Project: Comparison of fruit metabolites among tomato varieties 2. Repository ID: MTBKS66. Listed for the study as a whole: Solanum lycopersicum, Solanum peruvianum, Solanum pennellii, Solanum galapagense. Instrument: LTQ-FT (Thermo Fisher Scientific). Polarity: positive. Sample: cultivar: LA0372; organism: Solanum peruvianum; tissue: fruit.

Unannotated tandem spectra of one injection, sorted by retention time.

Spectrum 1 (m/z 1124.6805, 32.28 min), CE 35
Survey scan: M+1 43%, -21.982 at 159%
994.6560 [3]; 995.5762 [6]; 1038.5527 [3]; 1065.8086 [37]; 1066.6240 [100]; 1067.6064 [3]; 1096.6698 [4]; 1105.8341 [7]; 1106.6660 [24]

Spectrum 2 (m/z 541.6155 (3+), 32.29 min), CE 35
491.5272 [16]; 498.0263 [3]; 509.7979 [11]; 525.8242 [9]; 582.9164 [3]; 680.1508 [5]; 736.2974 [31]; 736.9322 [100]

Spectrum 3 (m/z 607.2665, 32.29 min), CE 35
363.2840 [7]; 395.2427 [100]; 396.2723 [10]; 575.1495 [3]

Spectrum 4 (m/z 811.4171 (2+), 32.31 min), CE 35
666.1652 [8]; 680.2193 [35]; 680.9213 [17]; 722.9273 [11]; 736.9307 [100]; 788.5472 [21]; 793.7165 [7]; 1066.4904 [6]; 1165.5271 [14]; 1222.5027 [8]

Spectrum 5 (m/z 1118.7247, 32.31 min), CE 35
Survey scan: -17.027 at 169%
575.6837 [17]; 645.3060 [55]; 893.3103 [46]; 952.9901 [100]; 956.7155 [59]; 1056.7587 [42]; 1057.9939 [17]

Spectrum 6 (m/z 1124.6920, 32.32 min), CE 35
864.4807 [3]; 995.5435 [9]; 1038.6772 [4]; 1062.6306 [2]; 1066.0919 [50]; 1066.7070 [100]; 1067.7430 [4]; 1096.5898 [5]; 1105.9242 [5]; 1106.6310 [31]

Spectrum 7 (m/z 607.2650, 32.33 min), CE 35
363.2673 [9]; 395.2275 [100]; 396.3141 [10]; 575.2826 [3]

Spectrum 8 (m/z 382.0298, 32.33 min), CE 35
313.9462 [100]

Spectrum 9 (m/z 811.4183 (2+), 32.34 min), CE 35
666.2582 [12]; 680.2454 [48]; 680.9940 [19]; 722.9752 [15]; 736.8013 [100]; 737.4876 [35]; 788.3177 [17]; 793.6631 [10]; 1164.5397 [9]; 1165.5754 [18]

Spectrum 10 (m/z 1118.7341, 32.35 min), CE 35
599.4209 [94]; 607.2240 [27]; 633.3029 [51]; 664.3098 [48]; 665.5214 [22]; 722.7485 [15]; 794.6279 [38]; 1061.4625 [100]; 1100.6492 [36]

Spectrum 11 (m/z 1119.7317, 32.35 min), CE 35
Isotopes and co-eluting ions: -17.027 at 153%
485.4669 [42]; 614.7121 [60]; 682.0610 [20]; 795.2469 [100]; 903.9508 [42]; 957.0005 [69]; 962.6477 [63]; 1001.3855 [36]; 1100.9502 [40]

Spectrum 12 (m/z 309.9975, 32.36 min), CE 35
177.0474 [7]; 202.0441 [10]; 203.9661 [20]; 208.1807 [6]; 244.1455 [25]; 245.1803 [6]; 246.0707 [52]; 247.0822 [8]; 268.0436 [43]; 282.0423 [100]

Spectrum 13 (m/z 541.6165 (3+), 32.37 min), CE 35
491.5855 [12]; 498.3521 [2]; 509.9650 [10]; 526.0650 [6]; 582.9330 [2]; 680.1568 [4]; 736.8255 [100]

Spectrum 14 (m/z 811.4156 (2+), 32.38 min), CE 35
666.2079 [12]; 680.2433 [40]; 680.8995 [10]; 722.9656 [17]; 736.9122 [100]; 788.5016 [19]; 793.6499 [7]; 1066.4541 [7]; 1165.4895 [15]; 1222.6113 [7]

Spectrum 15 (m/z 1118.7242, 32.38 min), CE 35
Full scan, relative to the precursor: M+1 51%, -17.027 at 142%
502.2325 [100]; 609.4540 [79]; 620.1327 [51]; 665.4100 [40]; 759.9137 [40]; 856.5981 [34]; 956.4220 [80]; 1100.7250 [55]; 1101.6737 [27]

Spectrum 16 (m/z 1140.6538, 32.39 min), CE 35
1011.5605 [4]; 1054.3248 [2]; 1082.5094 [100]; 1083.5551 [2]; 1112.3596 [3]; 1122.5305 [39]

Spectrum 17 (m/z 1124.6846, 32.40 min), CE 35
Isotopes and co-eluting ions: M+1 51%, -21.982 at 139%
994.5002 [3]; 995.5933 [6]; 1038.6265 [4]; 1065.5637 [34]; 1066.5708 [100]; 1067.6125 [4]; 1096.7002 [4]; 1105.6576 [8]; 1106.6401 [24]

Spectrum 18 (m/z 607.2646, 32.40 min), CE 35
363.3060 [9]; 395.2836 [100]; 396.2742 [10]; 575.1152 [2]

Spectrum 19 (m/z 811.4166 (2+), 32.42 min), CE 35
666.5160 [13]; 679.9149 [15]; 680.5346 [45]; 722.9225 [13]; 736.3516 [12]; 736.9627 [100]; 788.4377 [20]; 794.0439 [8]; 1165.5023 [19]; 1166.5659 [7]

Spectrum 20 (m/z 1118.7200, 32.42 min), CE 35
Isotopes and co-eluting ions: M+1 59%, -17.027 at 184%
647.4258 [22]; 648.0879 [16]; 663.3086 [40]; 665.5276 [35]; 682.0464 [15]; 920.4109 [29]; 1074.6798 [100]; 1088.3096 [79]

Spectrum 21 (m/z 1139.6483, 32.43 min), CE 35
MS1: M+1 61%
1010.5732 [4]; 1053.5496 [4]; 1081.5730 [100]; 1082.5403 [4]; 1111.5308 [2]; 1121.5679 [36]

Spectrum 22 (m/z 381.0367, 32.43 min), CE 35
311.9091 [30]; 312.9646 [100]

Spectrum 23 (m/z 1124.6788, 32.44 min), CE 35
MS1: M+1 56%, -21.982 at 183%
994.9363 [3]; 995.6635 [7]; 1038.6945 [4]; 1065.7290 [19]; 1066.6017 [100]; 1067.4712 [3]; 1096.6626 [4]; 1106.6017 [26]

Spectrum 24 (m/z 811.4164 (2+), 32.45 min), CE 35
666.5753 [12]; 680.1712 [37]; 680.9594 [16]; 722.7917 [10]; 736.9313 [100]; 788.4983 [17]; 793.6294 [8]; 1066.5149 [5]; 1165.5344 [15]; 1222.5867 [6]

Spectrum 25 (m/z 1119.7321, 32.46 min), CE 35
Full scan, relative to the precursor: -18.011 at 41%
795.3920 [37]; 796.5493 [63]; 876.4669 [19]; 957.1248 [67]; 1062.5490 [100]; 1091.6106 [66]; 1101.7817 [22]

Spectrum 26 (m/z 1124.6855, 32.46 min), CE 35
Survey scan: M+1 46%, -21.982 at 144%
995.5742 [8]; 1038.4873 [4]; 1065.8330 [16]; 1066.5983 [100]; 1067.5570 [4]; 1096.5323 [3]; 1106.5391 [26]

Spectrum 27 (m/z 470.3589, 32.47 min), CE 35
380.2107 [18]; 415.1985 [22]; 416.3965 [11]; 424.2848 [12]; 426.0966 [11]; 429.4164 [100]; 434.1291 [23]; 444.7550 [16]; 446.8252 [10]; 452.1267 [33]

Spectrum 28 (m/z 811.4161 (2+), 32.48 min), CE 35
666.2001 [20]; 680.3573 [77]; 722.9879 [19]; 736.7936 [100]; 737.4445 [46]; 788.6069 [26]; 1066.4585 [10]; 1164.5325 [10]; 1165.4790 [23]; 1222.4972 [9]

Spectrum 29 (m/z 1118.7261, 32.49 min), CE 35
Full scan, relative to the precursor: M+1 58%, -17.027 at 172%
647.6147 [13]; 664.2960 [66]; 682.3467 [94]; 906.3752 [46]; 923.6874 [18]; 956.2458 [67]; 971.2821 [55]; 1073.1753 [54]; 1100.4858 [100]

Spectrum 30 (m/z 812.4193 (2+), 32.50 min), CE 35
680.2042 [22]; 681.1089 [63]; 737.0400 [70]; 737.8470 [100]; 738.5262 [19]; 789.4806 [40]; 794.6462 [15]; 1165.5535 [15]; 1166.5303 [17]; 1167.4663 [18]

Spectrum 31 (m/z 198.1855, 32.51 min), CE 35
67.0941 [20]; 79.1148 [20]; 83.0516 [86]; 86.0890 [26]; 93.0518 [46]; 95.1091 [41]; 97.1212 [100]; 106.9729 [67]; 111.0595 [28]; 121.0514 [44]

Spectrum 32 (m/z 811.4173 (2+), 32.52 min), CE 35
666.1972 [11]; 680.2343 [45]; 681.0109 [13]; 722.8558 [12]; 736.7723 [100]; 737.4537 [34]; 788.3344 [15]; 789.0090 [12]; 793.5418 [11]; 1165.5007 [18]

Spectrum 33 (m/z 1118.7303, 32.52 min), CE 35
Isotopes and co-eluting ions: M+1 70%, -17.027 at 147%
472.4689 [100]; 648.1854 [38]; 680.1205 [36]; 689.2085 [53]; 776.6919 [81]; 795.5812 [41]; 924.1794 [40]; 1055.2496 [31]; 1091.8123 [31]; 1100.1418 [38]

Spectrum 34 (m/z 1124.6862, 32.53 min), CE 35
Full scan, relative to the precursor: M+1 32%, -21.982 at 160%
864.5500 [2]; 994.6721 [3]; 995.5671 [7]; 1038.6504 [4]; 1065.6786 [36]; 1066.5857 [100]; 1067.6169 [4]; 1096.6375 [5]; 1105.7966 [7]; 1106.6449 [24]

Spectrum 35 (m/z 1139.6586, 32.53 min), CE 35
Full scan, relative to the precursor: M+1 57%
1010.4612 [4]; 1053.5591 [3]; 1081.5688 [100]; 1082.6588 [5]; 1111.6082 [3]; 1121.5797 [36]

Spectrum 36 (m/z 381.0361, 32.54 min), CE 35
311.9756 [32]; 312.9916 [100]

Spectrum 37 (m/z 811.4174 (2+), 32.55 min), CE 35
666.2266 [11]; 666.9559 [5]; 680.3649 [49]; 723.0120 [14]; 728.3918 [5]; 736.9661 [100]; 788.5801 [19]; 1164.5045 [6]; 1165.4773 [15]; 1222.5138 [7]

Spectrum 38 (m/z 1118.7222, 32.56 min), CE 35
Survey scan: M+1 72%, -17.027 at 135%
649.2430 [98]; 666.4612 [26]; 904.3058 [100]; 951.6158 [21]; 955.6848 [27]; 956.6691 [60]; 1090.6644 [44]; 1100.5640 [20]; 1101.2504 [22]; 1102.5548 [50]

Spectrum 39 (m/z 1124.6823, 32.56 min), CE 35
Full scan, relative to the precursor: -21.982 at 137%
994.7509 [3]; 995.5759 [7]; 1038.5569 [5]; 1065.7152 [36]; 1066.5990 [100]; 1067.6892 [4]; 1096.7266 [5]; 1105.8192 [8]; 1106.6415 [23]

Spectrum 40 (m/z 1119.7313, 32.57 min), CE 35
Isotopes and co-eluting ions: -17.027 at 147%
581.2643 [27]; 683.2659 [26]; 877.3031 [100]; 962.7688 [31]; 1074.7896 [25]; 1090.8409 [32]; 1101.7284 [53]

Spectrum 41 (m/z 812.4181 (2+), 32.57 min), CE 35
680.5549 [37]; 681.4412 [41]; 723.9672 [13]; 737.0638 [66]; 737.9059 [100]; 789.4033 [34]; 795.0202 [11]; 1165.4684 [11]; 1166.5847 [16]; 1167.5359 [12]

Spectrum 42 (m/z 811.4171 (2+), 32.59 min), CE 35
666.4073 [21]; 680.3450 [68]; 722.8737 [14]; 736.7770 [100]; 737.4794 [37]; 788.4636 [27]; 793.7319 [10]; 1066.4677 [9]; 1165.4875 [20]; 1222.5676 [9]

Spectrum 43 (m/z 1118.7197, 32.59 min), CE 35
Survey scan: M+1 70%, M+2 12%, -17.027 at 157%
406.9282 [65]; 552.6552 [18]; 602.5540 [43]; 637.3026 [100]; 667.3976 [28]; 682.1511 [62]; 689.5003 [34]; 1019.9324 [55]; 1082.8528 [44]; 1100.2858 [50]

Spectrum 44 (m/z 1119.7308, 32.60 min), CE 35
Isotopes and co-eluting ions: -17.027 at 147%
506.5196 [6]; 532.2039 [7]; 647.5269 [11]; 682.1652 [14]; 776.1205 [12]; 843.3735 [15]; 1101.1467 [100]

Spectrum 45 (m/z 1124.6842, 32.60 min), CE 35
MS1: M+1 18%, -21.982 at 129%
994.7518 [4]; 995.5956 [6]; 1038.5789 [3]; 1065.6614 [32]; 1066.6238 [100]; 1067.6685 [3]; 1096.5631 [3]; 1105.5787 [7]; 1106.5774 [27]

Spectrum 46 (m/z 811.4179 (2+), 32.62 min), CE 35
666.2643 [14]; 680.2435 [40]; 680.9628 [13]; 722.9550 [12]; 736.9362 [100]; 788.5639 [22]; 793.4862 [7]; 1164.5251 [6]; 1165.5085 [13]; 1222.5614 [9]

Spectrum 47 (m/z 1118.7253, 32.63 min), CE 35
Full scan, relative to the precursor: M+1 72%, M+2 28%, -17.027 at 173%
608.3346 [41]; 633.3171 [100]; 647.3280 [80]; 682.6769 [85]; 812.8652 [90]; 956.5717 [79]; 1008.3844 [75]; 1059.6018 [90]; 1099.9001 [68]; 1100.7063 [75]

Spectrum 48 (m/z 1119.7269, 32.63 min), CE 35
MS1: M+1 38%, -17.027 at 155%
582.6970 [46]; 833.6392 [50]; 877.4429 [89]; 910.1541 [40]; 939.2158 [17]; 1016.3292 [18]; 1098.4755 [100]; 1100.9318 [22]; 1101.8599 [31]

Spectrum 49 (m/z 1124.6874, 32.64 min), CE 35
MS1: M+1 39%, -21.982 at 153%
864.4933 [2]; 995.5420 [8]; 1038.5635 [4]; 1062.6693 [3]; 1065.9861 [40]; 1066.6475 [100]; 1067.7053 [6]; 1096.6216 [5]; 1105.7644 [4]; 1106.6295 [33]

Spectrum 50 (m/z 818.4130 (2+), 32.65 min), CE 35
680.0383 [42]; 736.5005 [70]; 744.3972 [13]; 778.0936 [51]; 786.5757 [100]; 801.2170 [25]; 1065.5024 [15]; 1164.5431 [42]; 1165.4893 [18]; 1221.5128 [14]

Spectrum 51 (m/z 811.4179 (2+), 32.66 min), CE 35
666.5245 [16]; 680.3701 [59]; 722.8367 [13]; 736.7735 [100]; 737.4521 [32]; 788.4407 [26]; 793.8615 [11]; 1066.4612 [8]; 1164.4736 [7]; 1165.5005 [19]

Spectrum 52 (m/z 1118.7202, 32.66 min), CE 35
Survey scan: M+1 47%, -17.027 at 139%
501.7360 [22]; 623.4580 [57]; 650.5783 [39]; 663.2170 [58]; 682.1173 [26]; 795.4774 [38]; 1057.9838 [77]; 1074.5607 [43]; 1082.4218 [25]; 1100.6466 [100]

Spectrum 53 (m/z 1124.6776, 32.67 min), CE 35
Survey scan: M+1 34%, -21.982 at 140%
864.5554 [2]; 994.8304 [3]; 995.6023 [8]; 1038.6329 [4]; 1065.5873 [19]; 1066.5691 [100]; 1067.5457 [4]; 1096.6528 [3]; 1105.6554 [4]; 1106.6001 [24]

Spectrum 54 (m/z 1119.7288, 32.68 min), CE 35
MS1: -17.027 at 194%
429.5237 [54]; 626.3115 [20]; 666.2577 [29]; 964.7566 [100]

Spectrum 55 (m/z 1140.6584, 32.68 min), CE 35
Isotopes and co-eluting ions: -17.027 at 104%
1011.5194 [3]; 1054.4866 [4]; 1081.5979 [9]; 1082.5358 [100]; 1083.6274 [5]; 1112.6255 [3]; 1122.5464 [48]; 1123.6908 [2]

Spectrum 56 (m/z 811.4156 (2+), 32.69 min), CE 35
666.5203 [14]; 680.3008 [59]; 681.0515 [12]; 723.0547 [15]; 736.7418 [100]; 737.5178 [34]; 788.3223 [21]; 1066.5082 [8]; 1164.5366 [9]; 1165.5247 [18]

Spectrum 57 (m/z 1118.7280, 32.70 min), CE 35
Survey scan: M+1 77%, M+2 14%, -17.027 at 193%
555.1782 [36]; 892.3567 [54]; 901.7648 [76]; 1028.8021 [58]; 1032.0977 [26]; 1100.6936 [100]

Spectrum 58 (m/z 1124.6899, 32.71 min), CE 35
995.5916 [7]; 1038.4921 [5]; 1065.7524 [16]; 1066.6077 [100]; 1067.6433 [6]; 1096.4695 [5]; 1105.7704 [3]; 1106.6161 [27]

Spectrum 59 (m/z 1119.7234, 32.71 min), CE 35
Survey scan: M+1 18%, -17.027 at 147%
422.5178 [70]; 650.1066 [100]; 825.4525 [17]; 1060.9827 [57]

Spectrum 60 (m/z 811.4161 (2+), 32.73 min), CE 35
666.1202 [9]; 680.1919 [37]; 680.9860 [13]; 722.9489 [12]; 736.9327 [100]; 788.4101 [15]; 789.1556 [8]; 1164.4790 [9]; 1165.5115 [13]; 1222.4889 [7]

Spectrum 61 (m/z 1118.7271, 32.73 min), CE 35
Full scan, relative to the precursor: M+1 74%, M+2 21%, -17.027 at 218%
533.1429 [47]; 705.9779 [24]; 729.6556 [58]; 782.4139 [89]; 794.4548 [22]; 842.3467 [38]; 864.3363 [57]; 878.9210 [100]; 1072.1951 [45]; 1100.7832 [37]

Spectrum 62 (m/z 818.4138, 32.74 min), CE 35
666.0607 [27]; 679.9739 [99]; 722.6264 [29]; 736.3049 [81]; 736.9734 [30]; 744.4553 [44]; 777.8246 [83]; 778.5402 [25]; 786.3465 [100]; 786.9648 [90]

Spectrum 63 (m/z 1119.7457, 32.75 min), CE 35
563.4722 [38]; 609.3501 [23]; 833.3510 [100]; 962.7574 [50]; 1043.8811 [86]; 1057.6871 [38]; 1061.7220 [62]; 1101.4937 [59]

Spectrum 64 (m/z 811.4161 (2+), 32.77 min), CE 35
666.2649 [14]; 680.2462 [56]; 680.9771 [14]; 722.8038 [13]; 736.4796 [21]; 737.0854 [100]; 788.5322 [25]; 793.7357 [12]; 1165.5410 [17]; 1222.5067 [9]

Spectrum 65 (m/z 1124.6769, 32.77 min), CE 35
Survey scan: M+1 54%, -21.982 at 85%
864.4658 [2]; 994.7118 [3]; 995.6754 [7]; 1038.6357 [4]; 1065.8204 [27]; 1066.6444 [100]; 1067.6224 [3]; 1096.6978 [3]; 1105.8374 [7]; 1106.6123 [24]

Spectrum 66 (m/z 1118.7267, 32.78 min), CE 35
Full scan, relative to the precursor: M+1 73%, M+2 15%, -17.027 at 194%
486.3889 [100]; 682.2809 [52]; 795.5788 [47]; 838.2084 [47]; 850.3661 [78]; 948.6833 [79]

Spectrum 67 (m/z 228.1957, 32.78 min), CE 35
97.1292 [4]; 109.1480 [4]; 119.0733 [3]; 129.1523 [3]; 151.1888 [5]; 155.1484 [2]; 175.1904 [65]; 193.1476 [100]; 210.2607 [59]; 211.1392 [77]

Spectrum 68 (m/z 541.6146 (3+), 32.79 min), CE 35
482.4232 [2]; 491.5786 [14]; 498.0610 [4]; 509.9500 [11]; 525.9690 [8]; 680.3536 [6]; 736.7538 [100]; 737.4410 [27]

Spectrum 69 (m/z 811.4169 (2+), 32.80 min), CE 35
666.2299 [8]; 680.2280 [38]; 680.9494 [10]; 722.7453 [10]; 736.9830 [100]; 788.5162 [15]; 793.6852 [7]; 1066.4561 [7]; 1165.4915 [14]; 1222.5000 [5]

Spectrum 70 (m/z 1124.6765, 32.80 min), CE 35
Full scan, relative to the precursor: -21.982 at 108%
864.5078 [2]; 994.7310 [3]; 995.6273 [6]; 1038.6631 [4]; 1065.5468 [26]; 1066.5929 [100]; 1067.6572 [4]; 1105.5673 [4]; 1106.6234 [26]

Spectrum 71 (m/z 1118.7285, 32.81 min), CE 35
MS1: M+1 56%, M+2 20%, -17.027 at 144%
340.0659 [67]; 485.3754 [50]; 724.1033 [67]; 780.5367 [23]; 794.2036 [100]; 891.1080 [69]; 956.3394 [18]; 973.4106 [25]; 987.6820 [34]; 1100.9225 [33]

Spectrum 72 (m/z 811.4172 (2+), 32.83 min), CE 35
666.3703 [14]; 679.8228 [11]; 680.4553 [53]; 723.0185 [15]; 736.7897 [100]; 737.4731 [34]; 788.5151 [25]; 793.6362 [10]; 1066.5232 [9]; 1165.4954 [16]

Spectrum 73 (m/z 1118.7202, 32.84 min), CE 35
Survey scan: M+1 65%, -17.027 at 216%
665.6769 [33]; 874.4760 [100]; 1074.4902 [31]; 1077.5476 [47]; 1080.4753 [16]; 1090.7721 [51]

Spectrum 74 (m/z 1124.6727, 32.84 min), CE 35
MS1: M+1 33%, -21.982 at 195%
994.7546 [3]; 995.6472 [7]; 1038.6411 [4]; 1062.6978 [2]; 1065.8258 [23]; 1066.6534 [100]; 1067.7112 [3]; 1096.5815 [4]; 1106.0024 [7]; 1106.6667 [22]

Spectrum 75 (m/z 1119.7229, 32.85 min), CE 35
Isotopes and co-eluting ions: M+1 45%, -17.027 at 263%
666.4341 [39]; 873.5311 [16]; 921.5641 [100]; 986.1489 [53]; 1059.3215 [65]; 1061.1854 [17]; 1062.5754 [25]; 1101.9042 [40]; 1102.6520 [54]

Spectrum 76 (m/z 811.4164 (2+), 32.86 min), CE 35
666.2523 [13]; 679.7872 [9]; 680.4935 [53]; 722.9802 [15]; 736.8080 [100]; 737.5292 [24]; 788.2930 [17]; 788.9337 [10]; 1164.5387 [9]; 1165.5449 [19]

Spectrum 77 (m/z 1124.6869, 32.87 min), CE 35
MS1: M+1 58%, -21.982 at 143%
864.5264 [2]; 994.4324 [2]; 995.5522 [8]; 1038.6963 [4]; 1065.7247 [38]; 1066.6541 [100]; 1067.6458 [4]; 1096.6313 [4]; 1105.7593 [8]; 1106.6501 [26]

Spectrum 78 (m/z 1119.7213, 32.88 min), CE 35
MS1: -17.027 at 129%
532.0428 [12]; 665.1384 [100]; 723.3453 [32]; 796.2493 [12]; 863.4425 [23]; 1033.5614 [47]

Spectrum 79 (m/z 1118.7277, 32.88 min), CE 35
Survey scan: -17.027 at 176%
623.5143 [100]; 647.0483 [37]; 863.5299 [44]; 908.2856 [82]; 944.8104 [83]; 956.4083 [52]; 965.8356 [57]; 1075.7161 [48]; 1082.3760 [68]; 1100.8311 [62]

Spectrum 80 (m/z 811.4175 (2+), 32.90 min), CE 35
666.2170 [11]; 680.2399 [49]; 680.9581 [12]; 722.9605 [16]; 736.8406 [100]; 737.5434 [28]; 788.2964 [17]; 793.6408 [10]; 1165.5294 [18]; 1222.4612 [8]

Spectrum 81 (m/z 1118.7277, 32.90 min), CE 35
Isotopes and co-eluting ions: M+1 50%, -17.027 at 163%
486.3932 [62]; 558.6656 [13]; 657.1736 [26]; 682.1825 [100]; 781.4764 [71]; 956.3308 [13]

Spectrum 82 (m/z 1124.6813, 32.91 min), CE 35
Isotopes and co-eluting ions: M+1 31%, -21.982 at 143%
864.4570 [2]; 994.7268 [5]; 995.6349 [6]; 1038.6102 [4]; 1065.6624 [39]; 1066.5913 [100]; 1067.6099 [3]; 1096.6467 [3]; 1105.7534 [7]; 1106.6523 [24]

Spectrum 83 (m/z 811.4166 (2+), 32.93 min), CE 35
666.2330 [14]; 680.3798 [71]; 722.8212 [16]; 736.7557 [100]; 737.4520 [29]; 788.5109 [26]; 793.9885 [8]; 1066.4965 [8]; 1165.5044 [17]; 1222.4808 [8]

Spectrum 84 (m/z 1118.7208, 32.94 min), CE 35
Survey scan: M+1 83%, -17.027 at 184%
702.5043 [57]; 779.2441 [18]; 795.5578 [71]; 908.0410 [22]; 939.8203 [52]; 956.6921 [39]; 968.8798 [44]; 1056.3589 [62]; 1059.5426 [100]; 1100.3694 [33]

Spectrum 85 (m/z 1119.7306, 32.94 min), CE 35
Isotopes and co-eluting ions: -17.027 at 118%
600.5219 [40]; 619.5687 [16]; 681.2986 [100]; 767.5111 [58]; 887.1718 [58]; 957.1866 [32]; 1003.1029 [47]; 1083.4592 [25]; 1093.0375 [11]; 1101.0743 [33]

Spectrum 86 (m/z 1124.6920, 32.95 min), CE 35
994.4980 [2]; 995.6284 [7]; 1038.5205 [4]; 1065.8152 [21]; 1066.6396 [100]; 1067.7075 [5]; 1096.6367 [5]; 1106.4976 [32]

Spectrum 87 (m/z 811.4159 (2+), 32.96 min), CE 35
666.2963 [17]; 680.2292 [52]; 681.0099 [14]; 722.7648 [11]; 736.3696 [15]; 736.9846 [100]; 788.5341 [20]; 793.5353 [10]; 1165.4880 [19]; 1222.4512 [8]

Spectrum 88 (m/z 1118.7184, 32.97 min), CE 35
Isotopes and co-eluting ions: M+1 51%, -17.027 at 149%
485.5310 [39]; 681.6484 [48]; 794.4291 [90]; 841.9447 [84]; 863.9220 [80]; 971.6145 [42]; 1072.7913 [100]; 1100.6464 [40]

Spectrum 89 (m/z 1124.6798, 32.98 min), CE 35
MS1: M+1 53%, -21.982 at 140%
864.4709 [2]; 994.5255 [3]; 995.5481 [7]; 1038.7213 [4]; 1065.5803 [44]; 1066.5825 [100]; 1067.4917 [3]; 1096.5890 [4]; 1105.7373 [12]; 1106.6333 [21]

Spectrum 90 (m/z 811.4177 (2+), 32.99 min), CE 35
666.2384 [10]; 680.3967 [58]; 722.9626 [12]; 736.9379 [100]; 788.5580 [21]; 793.9734 [9]; 1066.5780 [7]; 1164.5486 [7]; 1165.5856 [17]; 1222.5658 [8]

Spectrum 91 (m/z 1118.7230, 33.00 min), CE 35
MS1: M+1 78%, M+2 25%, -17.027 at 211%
553.0403 [100]; 1075.3926 [99]

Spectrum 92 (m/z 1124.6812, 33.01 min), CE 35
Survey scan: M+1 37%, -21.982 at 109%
994.5527 [3]; 995.5559 [7]; 1038.6418 [3]; 1065.6501 [36]; 1066.6010 [100]; 1067.4841 [4]; 1096.5909 [3]; 1105.6646 [7]; 1106.5898 [23]

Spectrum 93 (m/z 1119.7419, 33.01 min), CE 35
503.1224 [57]; 587.3588 [24]; 665.2272 [100]; 683.1174 [23]; 777.6889 [45]; 796.6370 [67]; 1101.7810 [62]

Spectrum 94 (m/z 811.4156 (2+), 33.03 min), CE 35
666.5048 [15]; 680.1959 [47]; 680.9641 [21]; 736.7777 [100]; 737.4914 [33]; 788.3271 [16]; 793.6492 [12]; 1066.5272 [8]; 1165.5271 [19]; 1222.5740 [12]

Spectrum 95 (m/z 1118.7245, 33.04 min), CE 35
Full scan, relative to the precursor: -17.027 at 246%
649.1667 [15]; 667.5738 [30]; 793.3838 [28]; 872.4872 [74]; 957.3943 [62]; 1030.7953 [22]; 1074.7031 [50]; 1075.6382 [20]; 1078.3644 [100]; 1083.4845 [36]

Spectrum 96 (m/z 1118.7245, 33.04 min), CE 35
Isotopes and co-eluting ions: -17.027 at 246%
485.1949 [88]; 502.4324 [62]; 661.0333 [48]; 666.7137 [100]; 682.5715 [27]; 862.5864 [42]; 876.4550 [97]; 987.2471 [32]; 1060.7544 [30]; 1100.9600 [27]

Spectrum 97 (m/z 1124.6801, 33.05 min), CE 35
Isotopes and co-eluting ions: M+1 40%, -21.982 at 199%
864.4524 [2]; 994.6665 [4]; 995.6399 [7]; 1038.6511 [3]; 1065.5649 [35]; 1066.5911 [100]; 1067.5049 [3]; 1096.6528 [3]; 1105.7477 [12]; 1106.6340 [22]

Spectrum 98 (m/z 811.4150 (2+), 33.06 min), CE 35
666.1950 [13]; 680.2256 [54]; 681.0308 [17]; 722.8312 [14]; 736.7684 [100]; 737.4873 [27]; 788.5373 [24]; 793.6334 [9]; 1164.5289 [8]; 1165.5615 [15]

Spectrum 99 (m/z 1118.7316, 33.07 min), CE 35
377.8625 [57]; 426.4501 [100]; 752.1061 [43]; 972.6356 [42]; 1060.2812 [30]; 1063.2500 [64]; 1074.3909 [46]; 1076.4985 [70]; 1097.4873 [65]; 1103.2803 [30]

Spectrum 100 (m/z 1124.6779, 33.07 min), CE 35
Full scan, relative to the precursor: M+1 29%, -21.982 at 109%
994.5527 [4]; 995.5977 [9]; 1038.6262 [5]; 1065.7433 [49]; 1066.6234 [100]; 1067.6675 [3]; 1096.6613 [5]; 1105.5946 [7]; 1106.6277 [30]
